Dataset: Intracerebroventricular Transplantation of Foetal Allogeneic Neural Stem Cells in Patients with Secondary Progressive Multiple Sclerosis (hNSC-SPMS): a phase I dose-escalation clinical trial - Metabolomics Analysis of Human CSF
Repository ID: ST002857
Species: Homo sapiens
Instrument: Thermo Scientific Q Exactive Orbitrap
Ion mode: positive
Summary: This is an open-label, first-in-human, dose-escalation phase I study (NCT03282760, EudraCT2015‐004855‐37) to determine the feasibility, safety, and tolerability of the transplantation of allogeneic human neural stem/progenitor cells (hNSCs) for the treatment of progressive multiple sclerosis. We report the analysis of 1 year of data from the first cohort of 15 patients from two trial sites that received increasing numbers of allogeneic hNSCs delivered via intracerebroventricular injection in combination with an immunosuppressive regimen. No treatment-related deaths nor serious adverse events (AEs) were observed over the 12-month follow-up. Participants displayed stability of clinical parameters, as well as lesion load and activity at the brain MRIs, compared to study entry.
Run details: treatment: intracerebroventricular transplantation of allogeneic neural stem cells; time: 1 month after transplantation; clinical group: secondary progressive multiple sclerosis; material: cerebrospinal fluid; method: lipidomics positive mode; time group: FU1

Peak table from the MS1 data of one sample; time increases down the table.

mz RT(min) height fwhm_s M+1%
164.9206 0.18 2.1e5 7 -
384.1188 0.18 2.1e5 9 -
646.7858 0.20 2.2e5 9 -
422.8749 0.20 2.2e5 9 -
378.9253 0.20 2.0e5 9 -
772.5710 0.20 2.0e5 7 -
650.6641 0.20 2.0e5 7 -
412.7562 0.20 1.9e5 7 -
376.9285 0.20 1.9e5 7 -
252.9169 0.20 1.7e5 7 -
181.0083 0.20 1.6e5 7 -
411.0935 0.22 2.4e5 24 -
502.7468 0.22 2.1e5 10 -
380.8132 0.22 1.5e5 9 -
666.7532 0.24 1.5e5 9 -
470.6894 0.26 2.2e5 6 -
167.0736 0.28 2.4e5 9 -
770.5742 0.28 2.3e5 7 -
308.9545 0.28 2.2e5 9 -
792.6227 0.28 2.2e5 7 -
852.5782 0.28 2.1e5 7 -
248.9988 0.28 2.1e5 9 -
474.8817 0.28 2.0e5 9 -
508.6235 0.28 2.0e5 7 -
450.8372 0.28 1.9e5 9 -
214.8361 0.28 1.8e5 7 -
434.8035 0.28 1.8e5 7 -
556.8851 0.28 1.8e5 6 -
306.9063 0.28 1.7e5 10 -
331.0029 0.31 2.4e5 29 -
472.8847 0.31 2.3e5 9 -
924.7118 0.31 2.3e5 7 -
176.0658 0.31 2.3e5 9 -
704.7444 0.31 2.3e5 9 -
540.8513 0.31 2.1e5 10 -
542.8484 0.31 2.0e5 9 -
506.8247 0.31 1.9e5 11 -
498.9264 0.31 1.9e5 7 -
600.8067 0.31 1.8e5 9 -
414.9260 0.31 1.7e5 9 -
578.9322 0.31 1.7e5 7 -
862.7585 0.31 1.7e5 7 -
165.0135 0.31 1.6e5 12 -
682.8094 0.31 1.4e5 7 -
642.7083 0.31 1.4e5 7 -
520.9738 0.33 2.5e5 12 -
774.8801 0.33 2.4e5 10 -
970.8030 0.33 2.2e5 7 -
402.8866 0.33 2.1e5 10 -
210.0502 0.33 2.0e5 9 -
634.9194 0.33 2.0e5 10 -
886.8027 0.33 2.0e5 9 -
262.8990 0.33 1.9e5 12 -
584.7499 0.33 1.9e5 9 -
624.8515 0.33 1.7e5 7 -
482.8671 0.33 1.4e5 11 -
176.0406 0.35 2.5e5 9 -
438.9705 0.35 2.4e5 12 -
627.0215 0.35 2.4e5 4 -
344.9022 0.35 2.4e5 12 -
426.9307 0.35 2.3e5 11 -
646.8977 0.35 2.3e5 9 -
608.7943 0.35 2.3e5 11 -
524.7940 0.35 2.3e5 11 -
561.1288 0.35 2.2e5 20 -
690.7981 0.35 2.1e5 9 -
386.8293 0.35 2.1e5 11 -
566.8930 0.35 2.0e5 10 -
606.7970 0.35 1.9e5 11 -
368.9464 0.37 2.5e5 6 -
450.9494 0.37 2.4e5 6 -
254.9827 0.37 2.1e5 9 -
948.9834 0.37 2.1e5 5 -
530.8982 0.37 2.0e5 5 -
418.9886 0.37 2.0e5 6 -
776.9862 0.37 1.7e5 4 -
805.0421 0.37 1.7e5 6 -
487.1093 0.37 1.6e5 20 -
495.0083 0.37 1.6e5 7 -
228.0216 0.37 1.5e5 6 -
441.2242 0.37 1.5e5 20 -
620.8879 0.39 2.5e5 5 -
500.9917 0.39 2.0e5 9 -
578.9607 0.39 1.9e5 5 -
273.1362 0.39 1.9e5 5 -
390.9365 0.39 1.5e5 5 -
304.9621 0.39 1.1e5 8 -
184.9772 0.39 1.1e5 5 -
191.0766 0.41 2.4e5 14 -
287.0169 0.41 1.4e5 6 -
341.0335 0.41 1.3e5 6 -
250.1775 0.43 1.4e5 21 -
286.9962 0.43 1.2e5 29 -
417.2818 0.43 1.1e5 5 -
662.4681 0.43 6.3e4 8 -
602.4467 0.45 1.4e5 5 -
649.1233 0.45 8.2e4 18 -
397.1409 0.45 7.8e4 25 -
836.5936 0.45 7.6e4 5 -
204.9932 0.45 7.4e4 8 -
412.3266 0.45 6.1e4 5 -
379.1303 0.45 5.1e4 15 -
427.0675 0.45 4.2e4 9 -
575.1049 0.47 2.3e5 21 46
748.5403 0.47 1.9e5 6 40
558.4209 0.47 1.9e5 6 -
501.0861 0.47 1.7e5 13 36
792.5667 0.47 1.1e5 6 46
353.0920 0.47 9.9e4 6 -
639.4472 0.47 9.0e4 6 63
472.3476 0.47 7.3e4 5 -
588.4116 0.47 7.2e4 18 -
982.6880 0.47 6.7e4 6 -
428.3214 0.47 6.1e4 5 -
297.0064 0.47 5.9e4 9 -
389.2504 0.47 5.7e4 5 -
661.9621 0.47 4.3e4 24 -
288.0300 0.47 4.0e4 14 -
147.1127 0.47 3.9e4 15 -
651.1218 0.47 3.4e4 14 -
575.0155 0.49 2.5e5 19 31
460.2687 0.49 2.2e5 6 -
514.3946 0.49 2.0e5 6 27
704.5145 0.49 1.8e5 8 -
657.0184 0.49 1.6e5 18 28
590.9928 0.49 1.3e5 18 -
595.4209 0.49 1.3e5 6 -
500.3604 0.49 1.1e5 6 -
478.3475 0.49 1.0e5 5 -
938.6615 0.49 9.6e4 6 -
672.9953 0.49 8.5e4 15 -
222.0049 0.49 7.6e4 42 -
618.4424 0.49 7.0e4 8 -
519.3498 0.49 6.9e4 5 -
456.3345 0.49 6.7e4 6 -
821.0238 0.49 6.6e4 13 -
345.9882 0.49 5.7e4 28 -
754.9979 0.49 4.9e4 11 -
762.9822 0.49 4.8e4 10 -
712.9954 0.49 4.6e4 24 -
844.9844 0.49 4.0e4 6 -
660.4883 0.51 2.3e5 8 35
508.9900 0.51 2.0e5 23 17
426.9870 0.51 1.8e5 32 -
573.4078 0.51 1.6e5 6 44
894.6348 0.51 1.3e5 6 -
217.1045 0.51 1.1e5 50 -
739.0208 0.51 1.0e5 15 35
419.2410 0.51 6.1e4 9 -
1084.7559 0.51 5.1e4 5 -
281.9517 0.51 4.1e4 41 -
616.4624 0.53 2.1e5 6 35
551.3948 0.53 1.5e5 6 65
470.3685 0.53 1.4e5 6 -
850.6085 0.53 1.3e5 6 -
646.4523 0.53 1.2e5 6 73
353.0695 0.53 1.2e5 6 -
668.4682 0.53 1.1e5 8 77
452.9981 0.53 7.6e4 20 -
690.9833 0.53 7.6e4 6 -
1040.7291 0.53 7.3e4 6 -
241.0358 0.53 6.4e4 45 -
535.0017 0.53 5.4e4 17 -
785.5415 0.53 4.0e4 8 -
617.0044 0.53 3.7e4 10 -
806.5821 0.56 1.6e5 8 45
529.3818 0.56 1.5e5 8 61
624.4421 0.56 1.5e5 8 70
507.3687 0.56 1.4e5 8 56
486.3630 0.56 1.1e5 8 -
996.7032 0.56 8.4e4 8 60
183.0114 0.56 5.7e4 42 -
742.0173 0.56 5.5e4 10 -
763.5269 0.56 5.2e4 6 88
559.3905 0.56 5.0e4 10 -
289.9804 0.56 3.6e4 10 -
762.5562 0.58 1.8e5 8 39
572.4364 0.58 1.6e5 8 33
602.4278 0.58 1.3e5 8 85
206.0273 0.58 1.1e5 44 -
485.3555 0.58 1.1e5 10 -
442.3370 0.58 9.8e4 11 -
398.3110 0.58 7.9e4 8 -
720.0032 0.58 7.0e4 17 86
370.9950 0.58 5.4e4 28 -
228.2685 0.58 5.0e4 6 -
381.1670 0.58 3.5e4 10 -
403.2665 0.58 3.4e4 6 -
359.2402 0.58 3.1e4 6 -
372.1582 0.60 2.3e5 8 -
580.4158 0.60 1.5e5 9 72
952.6774 0.60 1.0e5 9 53
697.4892 0.60 9.1e4 9 96
374.1551 0.60 8.0e4 9 -
588.4319 0.60 7.5e4 9 -
363.9547 0.60 5.5e4 36 -
537.3782 0.60 4.8e4 10 -
415.0520 0.60 4.4e4 6 -
1142.7977 0.60 4.0e4 6 -
814.5616 0.60 3.7e4 5 103
442.2278 0.60 2.9e4 5 -
718.5300 0.62 1.9e5 8 37
558.4023 0.62 1.5e5 10 56
355.0278 0.62 1.4e5 8 -
273.1362 0.62 1.4e5 6 -
675.4754 0.62 1.3e5 10 67
528.4103 0.62 1.3e5 6 -
908.6508 0.62 1.2e5 8 38
544.4053 0.62 1.0e5 9 -
463.3424 0.62 8.4e4 6 47
515.3656 0.62 5.8e4 12 -
778.5533 0.62 5.8e4 10 -
632.4570 0.62 5.6e4 22 -
415.1512 0.62 5.4e4 14 -
1098.7717 0.62 5.2e4 10 -
793.0507 0.62 5.0e4 6 -
360.9580 0.62 5.0e4 32 -
363.0150 0.62 4.4e4 6 -
359.0282 0.62 3.3e4 12 -
451.0020 0.62 2.6e4 8 -
653.4627 0.64 1.5e5 11 -
288.9918 0.64 1.4e5 32 -
500.3791 0.64 1.1e5 9 -
734.5278 0.64 6.5e4 9 -
771.0373 0.64 6.0e4 13 -
493.3528 0.64 5.0e4 17 -
505.1982 0.64 3.9e4 15 -
155.1541 0.64 3.0e4 10 -
674.5042 0.66 1.4e5 10 39
536.3894 0.66 1.4e5 11 51
864.6243 0.66 1.2e5 9 42
172.1694 0.66 1.2e5 9 -
456.3526 0.66 1.2e5 10 -
690.5012 0.66 8.4e4 9 -
1054.7454 0.66 6.3e4 9 63
749.0246 0.66 5.7e4 11 -
880.6207 0.66 5.6e4 10 -
471.3399 0.66 5.4e4 12 -
449.3264 0.66 4.3e4 5 -
588.9151 0.66 4.2e4 17 -
457.1983 0.66 3.6e4 12 -
309.2058 0.68 1.2e5 6 -
345.0465 0.68 1.2e5 9 -
631.4492 0.68 1.2e5 13 74
646.4754 0.68 1.1e5 9 -
279.0298 0.68 8.7e4 6 -
339.0424 0.68 8.4e4 6 -
566.4000 0.68 7.3e4 20 -
683.9751 0.68 4.4e4 8 -
484.3840 0.71 6.1e4 5 -
602.4471 0.73 1.3e5 10 39
514.3763 0.73 1.2e5 9 54
820.5980 0.73 1.2e5 10 48
792.5689 0.73 1.2e5 9 35
630.4781 0.73 1.1e5 9 41
522.3739 0.73 9.2e4 11 55
412.3266 0.73 8.1e4 9 -
1010.7195 0.73 8.1e4 11 52
544.3860 0.73 8.1e4 11 76
727.0113 0.73 7.1e4 11 -
661.4595 0.73 6.8e4 24 -
756.5200 0.73 5.5e4 9 -
166.0543 0.73 4.8e4 59 -
843.5821 0.73 4.1e4 5 -
357.0497 0.73 3.9e4 10 -
283.0473 0.75 2.3e5 6 -
284.1208 0.75 2.3e5 6 -
271.0480 0.75 2.1e5 8 -
229.0188 0.75 1.9e5 6 -
338.1081 0.75 1.7e5 6 -
558.4208 0.75 1.6e5 10 30
329.1263 0.75 1.6e5 8 -
331.1054 0.75 1.6e5 6 -
776.5718 0.75 1.5e5 10 48
609.4364 0.75 1.4e5 13 75
230.0005 0.75 1.4e5 8 -
251.0367 0.75 1.3e5 8 -
209.0114 0.75 1.3e5 10 -
137.7190 0.75 1.2e5 5 -
265.0893 0.75 1.0e5 6 -
966.6920 0.75 9.9e4 10 56
359.1187 0.75 9.8e4 6 -
375.0301 0.75 9.8e4 5 -
230.9981 0.75 9.6e4 9 -
302.0571 0.75 9.6e4 6 -
230.9805 0.75 9.3e4 8 -
492.3634 0.75 8.9e4 11 66
704.4909 0.75 8.3e4 10 125
287.0968 0.75 7.7e4 5 -
253.0160 0.75 7.6e4 6 -
253.9964 0.75 7.5e4 5 -
210.9905 0.75 7.4e4 5 -
419.0647 0.75 6.9e4 5 -
288.0783 0.75 6.6e4 6 -
268.9785 0.75 6.3e4 6 -
357.1391 0.75 5.5e4 5 -
1026.7124 0.75 5.3e4 9 -
208.0313 0.75 4.9e4 5 -
1156.8131 0.75 4.8e4 6 -
173.1284 0.75 4.3e4 39 -
735.0081 0.75 4.1e4 9 -
203.0932 0.75 3.7e4 28 -
228.1593 0.75 3.4e4 40 -
168.1021 0.75 3.0e4 32 -
228.0210 0.77 2.2e5 8 -
333.1184 0.77 2.1e5 6 -
266.0691 0.77 2.0e5 8 -
397.0830 0.77 1.8e5 6 -
587.4232 0.77 1.7e5 9 61
249.0574 0.77 1.7e5 8 -
285.1173 0.77 1.6e5 8 -
617.4334 0.77 1.4e5 9 50
748.5435 0.77 1.4e5 9 35
334.1158 0.77 1.4e5 6 -
682.4834 0.77 1.1e5 11 87
252.0347 0.77 1.0e5 9 -
266.0867 0.77 1.0e5 9 -
286.0993 0.77 8.2e4 8 -
192.9795 0.77 5.7e4 6 -
500.8622 0.77 5.5e4 14 -
821.5674 0.77 4.9e4 9 69
191.0001 0.77 4.6e4 5 -
284.0294 0.77 4.4e4 9 -
187.1440 0.77 2.6e4 27 -
894.6360 0.79 9.8e4 11 49
586.4516 0.79 9.5e4 6 -
206.0773 0.79 7.3e4 49 -
180.9782 0.79 6.6e4 44 -
799.5571 0.79 5.9e4 6 116
807.5525 0.79 4.5e4 6 -
939.6647 0.79 3.7e4 9 -
983.6894 0.79 3.6e4 8 -
362.9568 0.79 3.4e4 34 -
144.0324 0.79 3.3e4 35 -
514.3946 0.81 1.8e5 10 31
573.4075 0.81 1.6e5 11 54
446.2532 0.81 1.5e5 6 -
565.4106 0.81 1.4e5 11 56
704.5175 0.81 1.3e5 10 -
167.0484 0.81 1.3e5 62 -
595.4206 0.81 1.3e5 10 60
183.0614 0.81 1.3e5 68 -
397.2007 0.81 1.3e5 9 -
732.5454 0.81 1.2e5 9 41
922.6663 0.81 1.2e5 9 48
690.4784 0.81 1.1e5 9 59
295.1173 0.81 1.1e5 6 -
166.0515 0.81 1.0e5 71 -
668.4674 0.81 1.0e5 14 79
519.1963 0.81 9.6e4 9 -
478.3473 0.81 8.3e4 11 54
135.0803 0.81 7.9e4 8 -
470.3503 0.81 7.0e4 8 -
488.2998 0.81 7.0e4 5 -
529.2911 0.81 5.7e4 5 -
1084.7549 0.81 5.1e4 10 -
513.0064 0.81 4.6e4 31 -
143.0356 0.81 3.6e4 22 -
551.3948 0.83 1.2e5 13 62
850.6106 0.83 1.1e5 13 46
660.9721 0.83 1.0e5 10 -
878.6398 0.83 9.2e4 9 48
755.5299 0.83 8.6e4 10 -
456.3343 0.83 6.9e4 12 -
1068.7602 0.83 6.2e4 8 62
471.0182 0.83 6.1e4 27 -
431.0036 0.83 4.7e4 35 -
486.9954 0.83 4.6e4 37 -
204.0900 0.83 4.6e4 36 -
1112.7872 0.83 4.4e4 12 -
785.5407 0.83 4.2e4 13 92
202.1286 0.83 4.1e4 37 -
448.3373 0.83 3.5e4 8 -
183.0978 0.83 3.4e4 36 -
660.4918 0.85 1.4e5 9 38
543.3971 0.85 1.2e5 10 61
763.5266 0.85 4.3e4 13 -
851.0930 0.85 3.0e4 8 -
158.1175 0.85 2.8e4 22 -
142.0349 0.87 2.1e5 65 -
638.4573 0.87 1.1e5 12 72
470.3685 0.87 1.1e5 12 33
688.5193 0.87 7.6e4 9 -
227.1057 0.87 6.6e4 41 -
349.0004 0.87 5.9e4 35 -
222.0550 0.87 5.1e4 39 -
616.4629 0.90 1.5e5 12 31
529.3818 0.90 1.2e5 13 60
806.5851 0.90 1.2e5 13 41
624.4415 0.90 1.2e5 16 27
646.4534 0.90 1.1e5 14 30
1024.7345 0.90 5.8e4 8 58
1040.7294 0.90 5.1e4 12 -
198.9889 0.90 4.9e4 42 -
199.0389 0.90 4.3e4 59 -
434.3214 0.90 3.5e4 9 -
602.4283 0.92 1.3e5 13 27
616.4431 0.92 8.7e4 10 95
521.3844 0.92 8.0e4 10 66
834.6136 0.92 7.5e4 10 51
